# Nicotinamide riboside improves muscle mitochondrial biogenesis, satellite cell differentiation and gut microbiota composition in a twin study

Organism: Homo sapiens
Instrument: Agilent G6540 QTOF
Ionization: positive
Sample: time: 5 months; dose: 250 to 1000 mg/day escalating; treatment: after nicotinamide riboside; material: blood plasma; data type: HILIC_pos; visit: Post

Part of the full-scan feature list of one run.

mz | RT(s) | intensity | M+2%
123.084 | 636 | 7.0e2 | -
369.385 | 636 | 5.3e2 | -
146.079 | 636 | 4.2e2 | -
256.176 | 636 | 6.6e2 | -
372.347 | 636 | 5.9e2 | -
358.367 | 637 | 4.0e2 | -
168.123 | 637 | 1.7e3 | -
212.149 | 637 | 1.3e3 | -
295.211 | 637 | 1.3e3 | -
279.158 | 637 | 7.6e2 | -
195.185 | 637 | 7.0e2 | -
208.136 | 637 | 5.3e2 | -
676.679 | 637 | 4.7e2 | -
419.316 | 637 | 4.6e2 | -
239.149 | 638 | 1.1e3 | -
179.127 | 638 | 7.7e2 | -
129.103 | 638 | 6.5e2 | -
112.039 | 638 | 6.0e2 | -
193.143 | 639 | 1.5e3 | -
139.123 | 639 | 1.1e3 | -
209.138 | 639 | 8.2e2 | -
281.196 | 639 | 6.7e2 | -
178.107 | 639 | 5.2e2 | -
111.055 | 639 | 6.3e2 | -
159.124 | 639 | 4.8e2 | -
155.082 | 639 | 4.8e2 | -
141.958 | 640 | 8.4e2 | -
208.132 | 640 | 6.7e2 | -
117.091 | 640 | 4.5e2 | -
223.154 | 640 | 1.5e3 | -
165.112 | 640 | 9.6e2 | -
298.223 | 640 | 4.5e2 | -
237.170 | 641 | 1.6e3 | -
145.075 | 641 | 7.5e2 | -
196.154 | 641 | 6.9e2 | -
781.638 | 641 | 5.4e2 | -
209.101 | 641 | 5.0e2 | -
707.493 | 642 | 7.2e2 | -
563.468 | 642 | 6.9e2 | -
540.444 | 642 | 4.4e2 | -
145.985 | 642 | 4.3e2 | -
708.511 | 642 | 2.4e3 | 14
566.572 | 642 | 1.2e3 | -
322.285 | 642 | 6.4e2 | -
222.115 | 642 | 4.0e2 | -
256.173 | 643 | 6.3e2 | -
694.495 | 643 | 5.4e2 | -
226.178 | 643 | 4.5e2 | -
143.998 | 643 | 4.4e2 | -
240.181 | 643 | 4.0e2 | -
203.064 | 643 | 5.7e2 | -
243.134 | 643 | 5.4e2 | -
780.634 | 643 | 5.4e2 | -
279.162 | 643 | 4.3e2 | -
565.567 | 644 | 2.2e3 | -
166.120 | 644 | 4.6e2 | -
226.181 | 645 | 6.6e2 | -
234.999 | 645 | 5.8e2 | -
104.069 | 645 | 4.2e2 | -
268.153 | 645 | 3.8e2 | -
593.599 | 646 | 6.5e2 | -
172.956 | 647 | 7.4e2 | -
527.440 | 647 | 7.4e2 | -
227.175 | 647 | 6.7e2 | -
550.627 | 647 | 5.0e2 | -
124.039 | 647 | 4.5e2 | -
237.231 | 647 | 4.2e2 | -
294.206 | 647 | 4.6e2 | -
419.314 | 648 | 4.3e2 | -
222.115 | 648 | 4.5e2 | -
628.493 | 649 | 4.2e2 | -
683.600 | 650 | 5.7e2 | -
684.605 | 650 | 4.3e2 | -
740.673 | 650 | 3.9e2 | -
796.730 | 650 | 4.5e2 | -
136.050 | 650 | 4.0e2 | -
469.396 | 651 | 5.2e2 | -
239.080 | 651 | 9.7e2 | -
378.330 | 651 | 5.4e2 | -
782.718 | 651 | 4.0e2 | -
700.628 | 652 | 8.4e2 | -
223.987 | 652 | 5.8e2 | -
209.137 | 652 | 4.2e2 | -
810.750 | 653 | 4.2e2 | -
848.768 | 653 | 5.3e2 | -
279.161 | 653 | 4.8e2 | -
147.055 | 653 | 3.8e2 | -
808.732 | 654 | 4.7e2 | -
876.799 | 654 | 4.5e2 | -
137.071 | 655 | 7.3e2 | -
822.754 | 655 | 6.0e2 | -
902.817 | 655 | 4.5e2 | -
297.242 | 656 | 4.6e2 | -
672.521 | 656 | 4.2e2 | -
356.319 | 656 | 4.1e2 | -
234.098 | 657 | 5.8e2 | -
200.164 | 657 | 5.0e2 | -
283.281 | 657 | 4.1e2 | -
469.392 | 658 | 8.7e2 | -
149.073 | 658 | 4.2e2 | -
123.095 | 658 | 4.2e2 | -
294.208 | 658 | 6.5e2 | -
149.023 | 658 | 4.2e2 | -
605.388 | 659 | 1.3e3 | -
381.341 | 659 | 7.1e2 | -
213.146 | 659 | 4.6e2 | -
454.376 | 659 | 4.4e2 | -
508.548 | 659 | 4.0e2 | -
585.477 | 660 | 6.4e2 | -
123.055 | 660 | 4.2e2 | -
337.326 | 661 | 4.6e2 | -
319.286 | 661 | 4.6e2 | -
305.265 | 661 | 3.9e2 | -
147.054 | 661 | 3.8e2 | -
372.347 | 661 | 6.7e2 | -
257.221 | 661 | 6.5e2 | -
350.292 | 661 | 4.4e2 | -
572.459 | 661 | 4.4e2 | -
229.199 | 662 | 9.3e2 | -
223.990 | 663 | 5.3e2 | -
211.088 | 663 | 4.2e2 | -
256.225 | 663 | 4.1e2 | -
454.372 | 664 | 4.7e2 | -
165.111 | 664 | 4.1e2 | -
112.040 | 664 | 6.7e2 | -
169.087 | 664 | 5.9e2 | -
172.170 | 664 | 5.4e2 | -
272.259 | 664 | 5.0e2 | -
312.164 | 664 | 4.0e2 | -
251.153 | 665 | 5.8e2 | -
364.309 | 665 | 5.4e2 | -
149.070 | 665 | 4.3e2 | -
122.054 | 665 | 1.3e3 | -
218.076 | 665 | 6.5e2 | -
208.170 | 665 | 4.0e2 | -
239.082 | 666 | 1.2e3 | -
566.568 | 667 | 5.5e2 | -
359.096 | 667 | 4.8e2 | -
484.411 | 667 | 4.2e2 | -
382.333 | 667 | 4.1e2 | -
367.377 | 668 | 5.1e2 | -
107.070 | 668 | 4.3e2 | -
283.175 | 669 | 7.8e2 | -
498.409 | 669 | 6.3e2 | -
243.131 | 669 | 6.3e2 | -
672.526 | 669 | 5.9e2 | -
410.348 | 669 | 5.5e2 | -
547.397 | 669 | 4.6e2 | -
378.325 | 669 | 1.2e3 | -
440.364 | 669 | 5.0e2 | -
143.117 | 669 | 4.5e2 | -
365.343 | 670 | 7.4e2 | -
702.536 | 670 | 6.9e2 | -
466.374 | 670 | 4.0e2 | -
213.197 | 670 | 7.8e2 | -
199.127 | 670 | 6.0e2 | -
294.205 | 670 | 5.8e2 | -
289.292 | 670 | 4.9e2 | -
311.184 | 670 | 4.8e2 | -
354.336 | 670 | 4.2e2 | -
239.149 | 671 | 1.1e3 | -
229.197 | 671 | 9.6e2 | -
255.204 | 671 | 5.0e2 | -
659.512 | 671 | 4.1e2 | -
288.254 | 672 | 4.8e2 | -
381.338 | 672 | 8.3e2 | -
313.328 | 672 | 6.6e2 | -
352.322 | 672 | 5.6e2 | -
429.340 | 672 | 5.4e2 | -
283.280 | 672 | 4.0e2 | -
640.523 | 672 | 3.8e2 | -
337.327 | 673 | 8.0e2 | -
172.133 | 673 | 5.4e2 | -
216.197 | 673 | 5.2e2 | -
585.473 | 673 | 5.1e2 | -
391.342 | 673 | 9.3e2 | -
309.298 | 673 | 7.4e2 | -
319.284 | 673 | 4.9e2 | -
350.288 | 673 | 4.0e2 | -
759.572 | 673 | 3.9e2 | -
72.044 | 674 | 8.5e2 | -
256.263 | 674 | 7.6e2 | -
279.161 | 674 | 6.2e2 | -
251.155 | 674 | 5.2e2 | -
782.570 | 674 | 4.5e2 | -
131.081 | 674 | 4.0e2 | -
149.023 | 675 | 7.2e2 | -
256.229 | 675 | 6.3e2 | -
394.164 | 675 | 3.9e2 | -
240.194 | 675 | 3.8e2 | -
227.175 | 676 | 1.7e3 | -
89.060 | 676 | 6.8e2 | -
300.290 | 676 | 5.7e2 | -
758.569 | 676 | 7.0e2 | -
208.169 | 676 | 5.4e2 | -
629.503 | 676 | 4.8e2 | -
289.295 | 677 | 5.1e2 | -
454.377 | 677 | 4.6e2 | -
209.161 | 677 | 4.5e2 | -
340.285 | 677 | 4.5e2 | -
